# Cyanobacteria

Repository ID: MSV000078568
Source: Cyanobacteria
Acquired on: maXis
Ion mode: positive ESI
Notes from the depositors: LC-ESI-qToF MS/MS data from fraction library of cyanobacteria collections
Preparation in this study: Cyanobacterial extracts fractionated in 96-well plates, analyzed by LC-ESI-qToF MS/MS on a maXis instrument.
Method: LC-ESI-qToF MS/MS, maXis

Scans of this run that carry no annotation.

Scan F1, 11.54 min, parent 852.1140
{"ms2": [[122.1284, 6], [133.1322, 9], [147.1183, 6], [227.0054, 21], [235.1918, 6], [348.3348, 100], [349.3386, 14], [363.0037, 5], [391.3718, 6], [494.6810, 8], [501.4697, 8], [526.5494, 26], [527.5540, 7], [545.5905, 8], [547.6252, 6], [584.0204, 7], [584.6064, 6], [755.7560, 13], [772.0325, 7], [783.8004, 6], [848.7125, 8], [849.7770, 7]]}

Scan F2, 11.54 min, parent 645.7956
{"ms2": [[133.1276, 34], [138.1681, 40], [199.1709, 34], [201.0089, 35], [219.0041, 36], [227.0044, 77], [252.2216, 44], [313.3485, 53], [346.3615, 40], [363.0106, 39], [372.3471, 33], [406.8589, 41], [444.0546, 38], [479.3285, 35], [492.6903, 41], [519.4634, 73], [538.9197, 36], [573.0165, 36], [643.0802, 45], [643.4994, 44], [643.6008, 53], [643.6539, 100]]}

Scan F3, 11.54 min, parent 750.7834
{"ms2": [[179.0356, 3], [190.1321, 3], [227.0025, 7], [440.4912, 3], [469.4169, 3], [480.4095, 3], [653.4834, 4], [683.6071, 6], [693.5109, 6], [694.5366, 5], [695.5117, 3], [696.5284, 4], [709.5511, 100], [710.5521, 37], [711.5523, 55], [712.5577, 14], [713.5569, 4]]}

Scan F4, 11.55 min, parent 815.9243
{"ms2": [[150.1764, 23], [152.1606, 21], [159.0013, 23], [167.0669, 24], [177.0655, 22], [205.0435, 20], [269.1769, 21], [271.0396, 37], [352.3793, 23], [405.4273, 23], [429.3904, 23], [475.0512, 23], [494.7153, 35], [534.3878, 96], [535.4014, 79], [536.4006, 83], [563.4681, 30], [584.0292, 25], [677.9758, 22], [785.7215, 21], [813.7644, 100], [813.8386, 29]]}

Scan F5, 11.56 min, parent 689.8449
{"ms2": [[227.0045, 61], [243.1802, 35], [257.1592, 29], [272.2245, 31], [294.2857, 62], [328.3431, 72], [344.2052, 28], [351.4081, 27], [353.3430, 36], [354.3260, 28], [419.0251, 28], [420.9770, 34], [430.3221, 30], [488.9132, 29], [516.0466, 28], [525.4050, 30], [588.6200, 29], [603.5280, 100], [643.6393, 34], [647.9375, 36], [686.6061, 48], [687.0876, 33]]}

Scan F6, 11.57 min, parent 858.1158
{"ms2": [[159.0003, 22], [227.0096, 47], [309.2834, 29], [441.4028, 54], [449.3940, 35], [491.4504, 22], [529.5029, 22], [532.5013, 25], [533.5092, 19], [599.4594, 28], [643.6446, 29], [720.0141, 29], [744.7522, 28], [755.7603, 100], [756.7646, 46], [757.7726, 29], [783.8008, 46], [784.7976, 26], [839.8574, 28], [854.9469, 26], [855.8059, 20], [855.9448, 34]]}

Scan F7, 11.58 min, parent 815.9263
{"ms2": [[134.1326, 17], [135.0398, 13], [159.0065, 13], [193.1647, 14], [204.2205, 12], [211.1283, 14], [227.0026, 16], [462.3612, 13], [503.4673, 13], [507.4147, 12], [534.3898, 29], [535.3997, 100], [536.4059, 24], [537.3973, 13], [557.5125, 13], [585.5955, 17], [652.0366, 17], [747.7485, 13], [812.8007, 15], [813.6777, 20], [813.7626, 32], [813.8492, 19]]}

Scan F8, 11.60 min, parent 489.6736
{"ms2": [[111.0568, 69], [149.0926, 69], [167.1173, 73], [277.0695, 66], [277.2948, 63], [285.2818, 58], [295.0788, 73], [317.2782, 61], [319.2936, 100], [363.1092, 58], [375.1838, 60], [384.3592, 73], [399.4162, 63], [419.4484, 70], [425.3422, 57], [445.1663, 66], [458.1886, 75], [460.4748, 57], [478.0154, 88], [486.7352, 76], [487.0268, 70], [487.5566, 87]]}

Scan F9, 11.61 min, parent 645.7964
{"ms2": [[519.4546, 100]]}

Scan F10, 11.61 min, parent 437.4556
{"ms2": [[149.0573, 64], [173.1517, 47], [237.2794, 42], [252.9318, 41], [262.2473, 43], [266.0280, 50], [271.1149, 48], [279.2315, 42], [335.1348, 47], [371.2531, 77], [371.3359, 52], [371.9190, 54], [372.2645, 47], [373.2445, 51], [374.3521, 43], [402.3499, 57], [406.8286, 48], [407.9291, 41], [409.9491, 51], [434.3930, 100], [435.3285, 62], [435.4171, 49]]}

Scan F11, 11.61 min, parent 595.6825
{"ms2": [[182.0962, 40], [217.1608, 45], [227.0023, 83], [241.2283, 40], [318.3070, 50], [319.3160, 43], [376.2834, 42], [388.9406, 76], [392.3032, 49], [397.2769, 47], [485.3918, 45], [492.6603, 62], [507.4561, 39], [517.5104, 40], [520.7203, 43], [525.4131, 100], [526.4359, 39], [538.7158, 42], [551.4566, 39], [558.6980, 40], [591.7504, 55], [592.6273, 57]]}

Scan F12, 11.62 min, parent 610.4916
{"ms2": [[177.1678, 45], [177.2049, 45], [227.0035, 76], [281.1167, 60], [285.0836, 80], [299.1236, 61], [338.3079, 52], [349.2467, 44], [355.1512, 75], [356.1526, 100], [357.1543, 83], [373.1749, 57], [475.0530, 45], [478.0242, 54], [483.3554, 46], [541.3956, 45], [564.6276, 51], [574.0046, 49], [574.6340, 65], [608.5468, 44], [608.5793, 79], [608.6568, 44]]}

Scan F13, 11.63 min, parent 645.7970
{"ms2": [[643.6651, 100]]}

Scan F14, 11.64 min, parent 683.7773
{"ms2": [[105.0978, 15], [119.1100, 14], [143.1018, 15], [179.1789, 13], [181.0831, 13], [184.0838, 15], [186.1300, 15], [219.1511, 15], [227.0155, 21], [243.9998, 13], [278.1559, 14], [343.3526, 18], [352.2215, 18], [381.3269, 18], [419.2406, 13], [613.4848, 37], [613.6286, 100], [613.7604, 13], [614.4893, 16], [614.6265, 68], [615.6393, 20], [636.6708, 14]]}

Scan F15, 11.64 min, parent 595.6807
{"ms2": [[90.9972, 54], [147.1095, 53], [173.1181, 64], [198.0178, 62], [200.1404, 58], [227.0024, 93], [233.0781, 70], [236.7684, 61], [248.2141, 54], [331.3289, 63], [339.3600, 54], [363.0091, 81], [380.3833, 59], [391.3156, 57], [431.0113, 91], [460.0129, 52], [461.9996, 53], [509.3888, 73], [525.5961, 52], [554.0031, 63], [593.4998, 100], [593.6495, 88]]}

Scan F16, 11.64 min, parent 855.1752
{"ms2": [[207.1459, 21], [209.1255, 25], [227.0053, 48], [243.9998, 21], [348.3320, 31], [349.3346, 19], [403.4037, 23], [447.3840, 24], [461.4684, 22], [494.6866, 26], [499.4576, 22], [501.4691, 20], [549.6187, 30], [559.5411, 19], [571.6039, 32], [643.6397, 35], [755.7637, 100], [756.7619, 44], [839.8695, 37], [851.7684, 19], [851.8932, 28], [852.9018, 28]]}

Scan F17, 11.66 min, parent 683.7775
{"ms2": [[133.1095, 9], [189.0939, 8], [193.0271, 8], [227.0074, 10], [227.2535, 20], [251.2118, 9], [259.1839, 8], [301.2408, 8], [323.3382, 8], [357.3353, 8], [431.0151, 12], [431.3177, 9], [525.4068, 8], [613.6312, 100], [614.6308, 50], [615.6439, 21], [616.6468, 13], [619.6425, 11], [635.6246, 11], [680.5940, 9], [681.6001, 17], [681.6379, 11]]}

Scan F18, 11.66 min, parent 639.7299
{"ms2": [[124.1468, 23], [159.0058, 22], [174.9801, 23], [227.0099, 32], [227.2566, 100], [228.2594, 34], [271.2249, 34], [275.1783, 31], [283.3417, 27], [284.3354, 33], [285.2373, 25], [301.2492, 23], [302.2951, 23], [351.0364, 34], [361.3941, 24], [369.0529, 25], [369.9900, 23], [466.6628, 24], [503.4512, 24], [569.4554, 49], [637.0250, 22], [637.5620, 35]]}

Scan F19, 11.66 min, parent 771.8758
{"ms2": [[159.0009, 22], [201.0205, 14], [227.0072, 100], [266.0252, 18], [277.2386, 13], [307.3116, 14], [337.9333, 13], [363.0140, 18], [431.0183, 22], [470.0386, 14], [499.0223, 58], [499.8812, 16], [567.0291, 24], [585.5748, 14], [635.0306, 30], [664.5675, 13], [686.5789, 18], [736.6812, 18], [767.7216, 14], [769.7697, 20], [769.8127, 21], [769.8918, 13]]}

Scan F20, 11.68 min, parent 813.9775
{"ms2": [[134.0226, 12], [221.2398, 9], [227.0078, 35], [245.0559, 12], [266.0287, 11], [272.0451, 11], [279.2561, 11], [286.2500, 10], [292.2706, 9], [295.1352, 12], [462.3613, 10], [489.3976, 10], [499.0545, 10], [530.9774, 10], [534.3917, 34], [535.3998, 100], [536.4037, 56], [537.4064, 20], [551.5264, 10], [729.5752, 9], [810.7739, 15], [811.7993, 18]]}

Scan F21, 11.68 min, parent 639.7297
{"ms2": [[155.1132, 25], [158.9959, 27], [185.1202, 26], [187.1100, 26], [189.1351, 26], [216.9837, 30], [227.2578, 100], [237.0545, 25], [283.3357, 40], [295.0121, 40], [311.3763, 36], [324.3304, 24], [338.3288, 23], [339.2481, 24], [368.0179, 24], [383.4495, 25], [437.2432, 24], [521.5738, 25], [569.4567, 44], [579.6149, 26], [636.4958, 33], [639.7277, 23]]}

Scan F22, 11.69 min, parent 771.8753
{"ms2": [[130.0187, 16], [133.1164, 18], [146.0959, 14], [147.1586, 16], [159.0049, 32], [227.0078, 99], [228.0125, 19], [357.3807, 15], [363.0104, 38], [363.0987, 16], [377.3245, 27], [431.0190, 100], [432.0138, 17], [443.4751, 17], [499.0209, 42], [517.5370, 17], [567.0330, 58], [635.0277, 30], [702.6323, 17], [703.0344, 17], [705.6352, 15], [769.8243, 23]]}

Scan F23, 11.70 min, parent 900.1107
{"ms2": [[150.1607, 35], [159.0060, 24], [227.0064, 53], [492.3702, 37], [505.3415, 22], [519.3624, 37], [520.3716, 80], [547.4078, 24], [548.4078, 32], [549.4182, 25], [575.4052, 100], [576.4076, 40], [591.4011, 35], [592.4111, 25], [593.4210, 32], [606.4343, 28], [608.4059, 34], [609.4235, 22], [660.5013, 24], [801.6531, 25], [831.8703, 56], [886.7723, 23]]}

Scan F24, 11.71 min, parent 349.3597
{"ms2": [[130.0465, 3], [142.1891, 3], [159.0424, 3], [162.9921, 3], [198.0729, 3], [203.2146, 3], [231.1411, 2], [281.3112, 3], [286.3133, 3], [303.2940, 3], [333.3201, 3], [344.2539, 3], [346.3285, 4], [347.3083, 4], [347.3364, 6], [347.4294, 2], [349.3554, 100]]}

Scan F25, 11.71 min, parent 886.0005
{"ms2": [[159.0398, 7], [227.0621, 18], [389.4523, 6], [494.8131, 6], [495.8196, 7], [533.5154, 32], [534.5215, 19], [535.5394, 9], [592.5612, 26], [593.5680, 100], [594.5730, 54], [595.5708, 19], [783.9920, 9], [823.0208, 8], [867.9693, 38], [868.9715, 34], [869.9619, 17], [870.9883, 11], [882.2112, 14], [883.9636, 16], [884.0046, 8], [885.9900, 39]]}

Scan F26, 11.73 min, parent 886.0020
{"ms2": [[159.0412, 6], [227.0615, 10], [363.1091, 4], [533.5228, 15], [534.5215, 18], [535.5107, 4], [549.7579, 5], [565.6018, 5], [592.5648, 33], [593.5698, 100], [594.5726, 47], [595.5745, 11], [608.6010, 5], [611.5513, 6], [867.9678, 61], [868.9753, 24], [869.9766, 9], [882.1981, 7], [883.2032, 5], [883.9378, 5], [884.0755, 4], [884.1462, 7]]}

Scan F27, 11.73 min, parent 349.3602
{"ms2": [[147.1926, 3], [160.2095, 5], [245.0450, 4], [292.0811, 4], [332.3373, 5], [347.2987, 3], [347.3539, 3], [347.4241, 3], [349.3580, 100]]}

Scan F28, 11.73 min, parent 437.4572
{"ms2": [[130.0515, 5], [151.1594, 7], [165.1015, 7], [227.0723, 8], [252.9982, 5], [301.3288, 6], [321.0208, 5], [322.0422, 7], [347.3340, 6], [371.3512, 4], [374.4460, 7], [434.4999, 7], [435.3621, 5], [435.4102, 8], [435.5140, 9], [437.4528, 100]]}

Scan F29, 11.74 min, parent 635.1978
{"ms2": [[122.1611, 8], [159.0420, 31], [197.1950, 8], [227.0626, 100], [251.7919, 10], [281.3154, 8], [293.1194, 10], [299.2624, 11], [306.3805, 9], [363.1045, 66], [365.1180, 9], [389.3228, 8], [399.4680, 9], [431.1265, 39], [433.1475, 8], [499.1513, 12], [562.5655, 8], [564.7957, 9], [569.6099, 19], [631.7964, 12], [632.8264, 15], [635.2008, 8]]}

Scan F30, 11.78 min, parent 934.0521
{"ms2": [[122.1549, 24], [257.0860, 12], [473.4749, 13], [487.4546, 12], [495.8240, 15], [503.5010, 24], [520.5024, 15], [532.5278, 13], [537.4971, 50], [538.4985, 33], [549.5320, 12], [550.5345, 33], [551.5298, 19], [577.5696, 18], [578.5871, 12], [613.5583, 23], [614.5554, 20], [635.1949, 13], [636.6153, 42], [931.0662, 15], [932.0514, 16], [934.0453, 100]]}

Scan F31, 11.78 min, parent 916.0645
{"ms2": [[494.8133, 100], [495.8231, 52], [503.5042, 26], [531.5037, 46], [532.5093, 27], [549.5386, 23], [559.5313, 29], [577.5712, 44], [578.5685, 34], [591.5583, 100], [592.5602, 64], [607.5994, 22], [624.5626, 27], [637.6265, 35], [677.6353, 61], [678.6544, 31], [679.6439, 22], [843.9548, 32], [869.9781, 26], [903.9979, 23], [914.1959, 23], [916.0538, 78]]}

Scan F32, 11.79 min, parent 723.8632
{"ms2": [[133.1706, 24], [227.0659, 32], [243.2361, 24], [244.0655, 29], [266.0935, 23], [369.2224, 27], [380.4381, 27], [419.4843, 34], [448.1333, 28], [449.2335, 29], [451.4042, 26], [474.5169, 23], [499.4874, 22], [611.6901, 25], [685.7831, 100], [686.7854, 45], [709.7850, 23], [720.1847, 27], [721.1952, 28], [721.8499, 34], [721.9105, 37], [723.8670, 95]]}

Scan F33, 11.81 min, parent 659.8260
{"ms2": [[158.1756, 29], [183.2267, 22], [227.0614, 24], [243.2910, 28], [246.1927, 26], [250.2751, 28], [253.0122, 25], [269.0809, 23], [298.2901, 29], [302.3321, 27], [306.3699, 23], [416.1778, 31], [429.5018, 23], [464.7639, 24], [493.4321, 26], [507.5856, 23], [616.3033, 23], [656.8083, 42], [657.7003, 100], [657.7997, 34], [657.8434, 54], [657.9236, 47]]}

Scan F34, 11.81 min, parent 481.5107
{"ms2": [[112.1027, 7], [144.1445, 7], [189.1162, 8], [193.1884, 8], [227.0662, 11], [247.0709, 7], [267.2884, 6], [311.3678, 10], [331.3546, 6], [374.4361, 6], [419.4198, 7], [438.6894, 9], [439.7000, 6], [441.5188, 37], [442.5156, 15], [443.5330, 8], [464.7210, 9], [466.6579, 6], [478.3855, 6], [478.5452, 7], [479.4382, 11], [481.5047, 100]]}

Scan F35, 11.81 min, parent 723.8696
{"ms2": [[178.0113, 13], [222.1302, 12], [227.0659, 27], [312.0811, 14], [357.4209, 12], [379.1141, 12], [419.4827, 50], [448.1365, 12], [499.4965, 100], [500.4983, 21], [501.5016, 16], [585.2434, 13], [611.6713, 36], [612.6798, 20], [620.7133, 13], [639.7880, 12], [685.7824, 49], [686.7828, 25], [690.8547, 13], [720.8828, 28], [721.1895, 18], [721.8768, 14]]}

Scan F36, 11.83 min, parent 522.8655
{"ms2": [[122.1629, 2], [184.9800, 2], [199.1555, 2], [217.0836, 2], [227.0656, 3], [316.7737, 2], [318.0927, 2], [331.0105, 2], [386.3507, 2], [389.0397, 2], [406.0406, 2], [408.4060, 2], [418.4858, 2], [455.4877, 5], [455.5366, 4], [456.5381, 3], [519.4810, 2], [520.0798, 2], [520.6093, 3], [520.8424, 3], [521.0788, 2], [522.8594, 100]]}

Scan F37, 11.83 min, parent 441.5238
{"ms2": [[155.1437, 10], [227.0746, 12], [253.1856, 7], [275.2458, 13], [305.1580, 13], [353.4310, 9], [371.2648, 7], [371.3472, 12], [372.3584, 9], [438.7202, 30], [439.4512, 12], [439.5063, 7], [439.7223, 12], [441.5185, 100]]}

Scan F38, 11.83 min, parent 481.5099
{"ms2": [[177.8728, 34], [301.2871, 23], [317.2414, 23], [322.2983, 32], [329.2952, 25], [337.3178, 29], [346.4062, 24], [349.4093, 24], [393.4002, 27], [399.2917, 23], [415.4989, 27], [439.3603, 27], [441.5169, 100], [442.5185, 47], [461.5162, 23], [478.6824, 21], [479.4992, 25]]}

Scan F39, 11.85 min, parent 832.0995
{"ms2": [[181.0912, 66], [195.1074, 47], [227.0107, 64], [253.1262, 48], [349.3250, 61], [363.0193, 51], [377.3574, 89], [378.3632, 60], [421.3650, 47], [431.0234, 54], [433.4339, 66], [449.3969, 64], [450.4072, 45], [491.4632, 45], [505.4790, 48], [506.4813, 51], [547.5327, 52], [617.6326, 84], [618.6283, 100], [631.6515, 46], [687.7181, 44], [829.7314, 58]]}

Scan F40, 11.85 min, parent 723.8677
{"ms2": [[171.0787, 6], [227.0188, 5], [244.0019, 8], [308.2480, 5], [354.3893, 5], [357.3210, 7], [363.0142, 6], [378.2888, 5], [396.8600, 6], [419.3818, 21], [420.3887, 10], [467.5002, 7], [481.3675, 6], [499.3694, 100], [500.3716, 12], [608.5425, 5], [611.5244, 32], [612.5298, 13], [685.6100, 23], [686.6124, 11], [720.0139, 7], [721.6967, 8]]}

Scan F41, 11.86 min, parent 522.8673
{"ms2": [[184.9317, 28], [227.0036, 38], [233.0558, 34], [301.1692, 34], [320.9448, 46], [345.1787, 44], [349.1867, 33], [383.3291, 34], [421.3234, 42], [425.3274, 30], [429.5194, 28], [452.4160, 34], [453.2691, 29], [455.4235, 33], [483.4859, 30], [486.3999, 37], [503.4246, 100], [513.0108, 35], [514.5895, 31], [520.4017, 45], [520.4516, 66], [520.7134, 47]]}

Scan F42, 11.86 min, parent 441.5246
{"ms2": [[116.1079, 67], [125.0542, 53], [163.0140, 76], [176.0780, 56], [297.2385, 55], [347.4190, 64], [371.2566, 100], [372.2507, 51], [383.3209, 49], [399.3499, 52], [438.3477, 52], [439.2677, 44], [439.3455, 61], [439.3611, 51], [439.3738, 51]]}

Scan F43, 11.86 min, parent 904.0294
{"ms2": [[227.0095, 28], [311.3722, 8], [363.0190, 15], [431.0208, 8], [489.3433, 8], [489.3799, 7], [517.3574, 9], [533.3797, 9], [539.3767, 100], [540.3809, 24], [575.4133, 12], [577.3860, 20], [579.3868, 8], [593.4279, 8], [594.4392, 8], [615.4125, 8], [616.4185, 9], [622.4359, 8], [623.4309, 7], [663.4490, 13], [703.0467, 9], [901.7748, 12]]}

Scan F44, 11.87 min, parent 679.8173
{"ms2": [[109.1295, 7], [135.0345, 9], [147.0181, 9], [170.1534, 10], [204.1341, 8], [229.1385, 8], [271.0523, 9], [357.3435, 8], [375.3496, 10], [455.3320, 37], [456.3383, 17], [525.5757, 9], [567.4876, 16], [568.4916, 10], [613.4991, 10], [613.6372, 100], [614.6375, 24], [635.6292, 9], [661.6254, 8], [664.5157, 10], [676.8900, 9], [677.5767, 9]]}

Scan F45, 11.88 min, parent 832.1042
{"ms2": [[158.9636, 35], [181.0436, 40], [226.9518, 36], [240.0588, 63], [309.1377, 40], [309.1972, 40], [349.2394, 57], [377.2617, 79], [421.2546, 41], [433.3276, 41], [449.2833, 50], [461.3531, 36], [505.3517, 34], [533.3843, 38], [545.4570, 67], [561.4186, 42], [617.4700, 100], [631.4951, 62], [638.2941, 49], [659.5238, 41], [687.5511, 38], [830.5252, 38]]}

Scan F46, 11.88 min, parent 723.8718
{"ms2": [[150.1273, 11], [200.0801, 10], [226.9488, 18], [227.1959, 9], [245.1220, 9], [357.2404, 9], [419.2792, 39], [468.2816, 9], [499.2413, 100], [500.2455, 23], [501.2400, 13], [549.4825, 9], [574.4295, 9], [611.3651, 49], [612.3726, 20], [613.4741, 11], [655.3564, 9], [685.4329, 29], [686.4438, 25], [719.8315, 12], [720.8232, 11], [721.4683, 11]]}

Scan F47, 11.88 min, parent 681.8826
{"ms2": [[151.1530, 8], [215.1130, 8], [253.8772, 8], [259.0773, 11], [281.0013, 8], [283.2604, 8], [359.0286, 9], [362.9475, 8], [375.2509, 23], [455.2151, 49], [515.8989, 8], [538.7694, 8], [567.3439, 18], [568.3555, 15], [613.3472, 11], [613.4794, 100], [614.4831, 75], [615.4839, 19], [616.4850, 12], [663.4560, 9], [679.4663, 77], [680.2610, 9]]}

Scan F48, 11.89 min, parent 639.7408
{"ms2": [[130.1596, 48], [155.0673, 51], [199.0991, 53], [226.9531, 85], [232.9823, 58], [266.2906, 54], [279.1912, 79], [283.2593, 72], [313.2758, 58], [338.3346, 48], [339.3600, 48], [361.2158, 58], [417.2553, 61], [470.3333, 48], [569.3111, 100], [569.3560, 49], [570.3267, 47], [573.3380, 49], [576.6108, 49], [603.4655, 53], [636.3188, 45], [637.3234, 51]]}

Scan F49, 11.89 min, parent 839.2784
{"ms2": [[108.0775, 10], [146.0574, 13], [158.9643, 20], [178.0822, 11], [226.9508, 100], [228.9567, 13], [285.2025, 11], [362.9291, 13], [430.9141, 22], [498.9104, 14], [565.9776, 12], [566.8878, 16], [574.3008, 10], [586.4946, 11], [601.4534, 12], [702.8679, 15], [771.4844, 32], [771.7365, 11], [773.8548, 13], [835.5853, 11], [836.6148, 11], [837.6558, 15]]}

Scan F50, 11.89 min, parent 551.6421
{"ms2": [[140.9570, 29], [172.1114, 29], [210.1177, 29], [226.9561, 34], [238.2432, 23], [240.2774, 23], [250.2289, 29], [254.2832, 26], [276.9503, 30], [283.1231, 26], [298.3400, 25], [315.3428, 27], [371.1564, 28], [443.3160, 28], [464.5176, 53], [481.2585, 68], [483.3102, 27], [483.3758, 37], [509.0214, 26], [518.8541, 26], [548.4668, 25], [551.6357, 100]]}

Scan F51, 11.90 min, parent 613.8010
{"ms2": [[123.0922, 51], [158.9590, 51], [197.1612, 50], [201.1313, 51], [255.2297, 70], [273.1460, 61], [339.9910, 47], [434.8946, 53], [481.2603, 54], [520.4827, 51], [578.8588, 73], [610.4069, 92], [610.5234, 55], [610.5798, 50], [611.2786, 72], [611.3308, 89], [611.4272, 53], [611.4623, 100], [611.5149, 85], [611.6475, 64], [611.9186, 85], [613.8079, 64]]}

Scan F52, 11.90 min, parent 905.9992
{"ms2": [[158.9617, 4], [226.9501, 13], [475.2137, 4], [494.5664, 4], [505.2212, 4], [517.2270, 9], [519.2380, 4], [539.2413, 100], [540.2438, 42], [541.2488, 6], [566.8966, 5], [577.2448, 8], [578.2517, 7], [584.2325, 4], [614.2514, 4], [615.2603, 7], [634.8760, 5], [663.2810, 11], [664.2850, 6], [702.8658, 7], [885.5508, 4], [903.5679, 15]]}

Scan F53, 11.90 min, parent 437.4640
{"ms2": [[149.0203, 57], [172.1115, 75], [205.0840, 68], [206.1167, 69], [232.9116, 74], [235.1029, 57], [251.0417, 58], [252.8671, 55], [270.9789, 57], [272.1211, 60], [300.0544, 78], [302.9696, 58], [308.8057, 78], [317.8956, 100], [320.8736, 77], [321.1390, 57], [327.1101, 55], [347.1638, 60], [375.2693, 62], [434.2923, 65], [435.1436, 60], [435.2059, 58]]}

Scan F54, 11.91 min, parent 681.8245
{"ms2": [[170.1127, 5], [225.0436, 6], [231.0812, 6], [272.2622, 6], [285.1456, 6], [311.1597, 6], [314.2311, 5], [325.0838, 5], [341.0093, 5], [345.2351, 5], [357.0572, 5], [455.2156, 24], [456.2216, 7], [478.3109, 6], [569.3531, 5], [613.3349, 13], [613.4824, 100], [614.4832, 66], [615.4808, 20], [678.4337, 6], [678.4742, 7], [679.4691, 32]]}

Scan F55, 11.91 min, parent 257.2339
{"ms2": [[133.0860, 84], [165.8348, 88], [173.1362, 100], [177.1119, 98], [185.1255, 92], [199.1189, 90], [207.1692, 100], [215.0959, 78], [225.1405, 78]]}

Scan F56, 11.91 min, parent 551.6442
{"ms2": [[169.0944, 37], [200.0971, 30], [239.2394, 40], [240.2652, 32], [241.2686, 30], [287.1515, 35], [348.9901, 37], [362.9272, 31], [368.4516, 35], [407.1982, 33], [415.2675, 29], [426.2169, 30], [481.2671, 100], [482.2657, 34], [482.5410, 41], [483.2493, 31], [497.2933, 44], [548.6141, 30], [549.3010, 50], [549.4136, 45], [549.4541, 32], [549.8686, 32]]}

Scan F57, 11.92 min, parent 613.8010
{"ms2": [[122.1283, 42], [186.1601, 49], [207.2224, 46], [227.0132, 87], [231.1524, 58], [245.1786, 42], [256.2941, 46], [313.3475, 61], [314.3476, 60], [331.2115, 47], [431.0211, 44], [438.2975, 42], [447.1400, 56], [485.3679, 44], [546.4377, 48], [548.5862, 55], [591.4232, 44], [610.7903, 100], [611.5773, 76], [611.6439, 93], [611.9321, 42], [612.0571, 71]]}

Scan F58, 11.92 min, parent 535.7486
{"ms2": [[130.0154, 41], [227.0030, 100], [231.1554, 54], [266.0317, 69], [296.2616, 52], [305.8734, 42], [319.8703, 43], [321.2527, 43], [396.6692, 44], [402.0453, 53], [453.2746, 44], [453.8891, 75], [492.5576, 42], [492.6532, 51], [494.6527, 73], [502.2631, 54], [532.5364, 41], [532.7037, 41], [532.9888, 74], [533.3893, 45], [533.4996, 72], [533.7104, 61]]}

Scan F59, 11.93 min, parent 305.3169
{"ms2": [[237.0495, 100], [248.8626, 81], [254.2784, 60], [265.1423, 93], [303.1714, 47], [303.2100, 86]]}

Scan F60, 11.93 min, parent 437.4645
{"ms2": [[108.1080, 45], [115.1010, 55], [145.1348, 63], [147.1096, 54], [215.1423, 49], [226.9993, 58], [231.1433, 55], [249.1986, 51], [297.2385, 58], [302.1334, 44], [315.2648, 53], [367.2701, 45], [369.2481, 48], [371.2565, 100], [393.3166, 65], [395.4811, 51], [434.2162, 64], [434.3947, 56], [435.3074, 85], [435.3400, 91], [435.4476, 80], [435.4901, 59]]}

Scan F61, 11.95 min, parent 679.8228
{"ms2": [[159.0510, 3], [201.2088, 3], [249.2241, 5], [275.2325, 4], [287.2971, 4], [375.4321, 34], [376.4333, 18], [377.4377, 5], [429.2838, 4], [455.4357, 100], [456.4415, 33], [457.4368, 4], [567.6177, 17], [568.6168, 6], [569.6384, 5], [613.6460, 4], [613.7783, 79], [614.7787, 36], [614.8479, 4], [615.7858, 5], [677.7779, 9], [677.8499, 9]]}

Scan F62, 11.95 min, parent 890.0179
{"ms2": [[227.0627, 29], [494.7981, 14], [517.4767, 15], [533.5094, 38], [534.5150, 43], [535.5190, 20], [575.5421, 15], [577.5225, 14], [578.5214, 13], [592.5550, 23], [593.5609, 100], [594.5709, 65], [595.5719, 26], [597.5731, 12], [829.9360, 20], [830.9178, 17], [869.9723, 19], [885.9734, 51], [886.9760, 32], [887.9977, 80], [888.0759, 20], [888.1002, 12]]}

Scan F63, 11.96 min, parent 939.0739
{"ms2": [[159.0407, 12], [227.0621, 55], [392.4674, 18], [488.4535, 16], [494.7968, 20], [503.4917, 26], [537.4852, 100], [538.4874, 43], [539.4955, 24], [550.5132, 20], [552.5296, 13], [599.5401, 13], [613.5361, 58], [614.5472, 17], [637.6002, 24], [659.6031, 33], [660.6074, 38], [873.2667, 17], [935.0327, 31], [936.0312, 31], [936.3274, 13], [937.0342, 27]]}
